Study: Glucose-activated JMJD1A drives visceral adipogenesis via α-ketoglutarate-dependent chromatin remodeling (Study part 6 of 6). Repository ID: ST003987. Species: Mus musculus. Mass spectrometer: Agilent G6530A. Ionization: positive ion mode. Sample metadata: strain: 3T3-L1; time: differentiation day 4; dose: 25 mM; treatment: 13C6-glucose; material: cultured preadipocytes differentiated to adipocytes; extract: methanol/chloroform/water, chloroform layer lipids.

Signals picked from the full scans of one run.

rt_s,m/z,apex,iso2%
542,615.533,1.2e3,-
542,340.354,8.3e2,-
542,764.563,6.5e2,-
542,142.121,3.1e2,-
542,107.071,2.9e2,-
542,913.583,2.8e2,-
543,207.161,3.7e2,-
543,463.420,3.4e2,-
544,111.092,4.1e2,-
544,758.544,2.9e2,-
544,1419.088,3.8e2,-
545,733.012,4.5e2,-
545,826.565,3.0e2,-
546,747.592,7.8e2,-
546,732.254,5.8e2,-
546,700.547,3.4e2,-
546,749.592,3.2e2,-
546,733.294,3.1e2,-
546,750.595,2.8e2,-
546,662.473,1.3e3,20
546,730.919,9.4e2,-
546,199.170,3.3e2,-
546,733.180,3.3e2,-
546,733.232,3.0e2,-
547,696.535,1.1e3,58
547,1449.087,6.1e2,-
548,852.569,2.9e2,-
548,766.539,9.8e2,-
548,693.991,3.1e2,-
548,237.183,2.8e2,-
548,209.199,2.8e2,-
549,728.527,3.9e2,-
549,1484.058,3.8e2,-
549,654.548,2.8e2,-
550,826.559,3.4e2,63
550,589.555,3.1e2,-
550,308.294,7.4e2,-
550,744.574,6.6e2,-
550,133.086,3.1e2,-
550,114.105,2.9e2,-
550,255.226,2.7e2,-
551,174.127,5.0e2,-
551,717.526,4.0e2,-
551,116.109,3.8e2,-
551,102.128,3.0e2,-
552,717.541,3.9e2,-
552,114.109,3.3e2,-
552,365.357,2.7e2,-
552,252.190,7.0e2,-
552,111.091,3.2e2,-
552,810.571,2.9e2,-
553,701.549,4.6e2,-
553,225.132,3.2e2,-
553,423.351,3.2e2,-
553,404.235,2.8e2,-
554,715.571,1.1e3,-
554,548.473,3.9e2,-
554,199.172,3.6e2,-
554,237.182,3.1e2,-
554,269.220,2.9e2,-
554,1442.068,5.4e2,-
554,700.530,3.5e2,-
554,1523.076,2.9e2,-
554,253.191,2.8e2,-
556,547.470,7.9e2,-
556,712.491,5.4e2,-
556,1498.069,4.6e2,57
556,150.025,2.8e2,-
557,1474.078,7.4e2,41
558,1498.083,5.1e2,52
558,761.570,7.6e2,-
558,608.556,5.3e2,-
559,1391.064,3.7e2,-
560,315.251,1.1e3,-
560,471.418,4.8e2,-
560,297.243,3.6e2,-
560,889.578,3.4e2,-
560,1391.038,5.7e2,-
560,139.113,5.5e2,-
560,203.126,5.3e2,-
560,472.432,4.9e2,-
561,1433.097,7.3e2,38
561,655.564,4.5e2,-
562,1459.112,8.3e2,-
562,184.072,6.3e2,-
562,1483.106,4.9e2,51
564,343.286,1.1e3,-
564,765.518,8.2e2,-
564,1465.078,4.6e2,49
564,1461.110,4.4e2,-
564,1425.064,3.1e2,57
564,261.149,2.8e2,-
564,690.526,6.4e2,-
564,809.572,5.9e2,-
564,1500.082,3.6e2,-
564,680.502,2.8e2,-
565,804.571,1.2e3,-
565,1462.088,6.8e2,-
565,127.113,3.2e2,-
565,608.558,3.2e2,-
566,1488.091,8.8e2,-
566,854.568,5.6e2,27
566,766.526,4.8e2,-
566,1455.101,3.9e2,-
566,809.578,4.9e2,-
566,1468.033,3.3e2,-
567,1486.075,7.1e2,-
567,1524.089,3.7e2,38
567,680.509,3.1e2,79
567,788.574,2.9e2,-
568,776.577,1.1e3,-
568,698.553,5.5e2,-
568,299.222,5.1e2,-
568,831.573,3.4e2,-
568,691.534,2.8e2,-
568,784.569,1.1e3,40
568,156.073,7.0e2,-
568,109.068,6.5e2,-
568,172.146,6.2e2,-
568,1444.038,3.8e2,-
568,810.589,3.5e2,-
569,128.151,6.3e2,-
569,101.067,3.5e2,-
570,127.077,1.0e3,-
570,830.569,6.8e2,-
570,456.404,6.7e2,-
570,564.427,4.5e2,-
570,772.560,4.3e2,-
570,742.525,5.3e2,-
570,102.127,3.9e2,-
570,414.302,3.5e2,-
570,448.288,3.1e2,-
571,678.531,5.3e2,-
571,209.201,4.0e2,-
571,646.487,2.9e2,-
572,1450.067,3.0e2,-
572,798.566,2.7e2,-
572,1438.078,7.8e2,65
572,365.360,3.9e2,-
572,1512.094,3.2e2,-
572,842.579,3.1e2,-
572,419.313,2.9e2,-
573,1514.110,4.9e2,-
573,816.577,4.4e2,93
573,1446.059,3.2e2,69
574,1522.097,3.3e2,-
574,731.592,8.0e2,-
574,1462.104,3.8e2,-
574,1538.105,3.1e2,40
575,249.204,2.8e2,-
576,764.521,1.2e3,-
576,753.620,3.2e2,-
576,735.108,1.2e3,-
576,1434.047,9.0e2,-
576,1480.131,3.2e2,67
576,1437.092,3.2e2,-
577,733.162,1.2e3,-
577,735.206,9.2e2,-
577,735.293,9.1e2,-
577,735.355,8.5e2,-
577,735.914,5.1e2,-
577,736.079,4.2e2,-
578,184.072,4.6e2,-
578,736.012,4.6e2,-
578,736.130,3.2e2,-
579,1437.114,4.9e2,-
580,207.159,3.3e2,-
580,111.117,2.7e2,-
580,794.571,9.3e2,-
580,672.495,5.3e2,-
580,708.521,3.1e2,-
581,731.556,6.7e2,-
581,772.570,3.3e2,-
582,682.563,1.0e3,19
582,754.531,4.7e2,-
582,726.510,4.7e2,-
582,111.091,3.0e2,-
584,296.240,5.2e2,-
584,1500.118,3.4e2,100
584,274.090,2.8e2,-
584,385.346,1.3e3,-
584,810.679,3.2e2,-
584,1501.142,2.8e2,-
585,252.187,7.0e2,-
585,112.078,2.9e2,-
586,1422.047,9.7e2,39
586,1453.082,6.9e2,46
586,773.599,4.1e2,-
586,694.514,1.2e3,66
586,1452.086,1.2e3,48
586,758.947,5.3e2,-
586,759.393,3.8e2,-
587,760.314,4.7e2,-
587,701.548,3.3e2,-
588,771.589,1.1e3,-
588,698.529,5.2e2,-
588,760.383,4.0e2,-
588,761.766,2.9e2,-
589,697.527,6.5e2,-
589,759.921,5.2e2,-
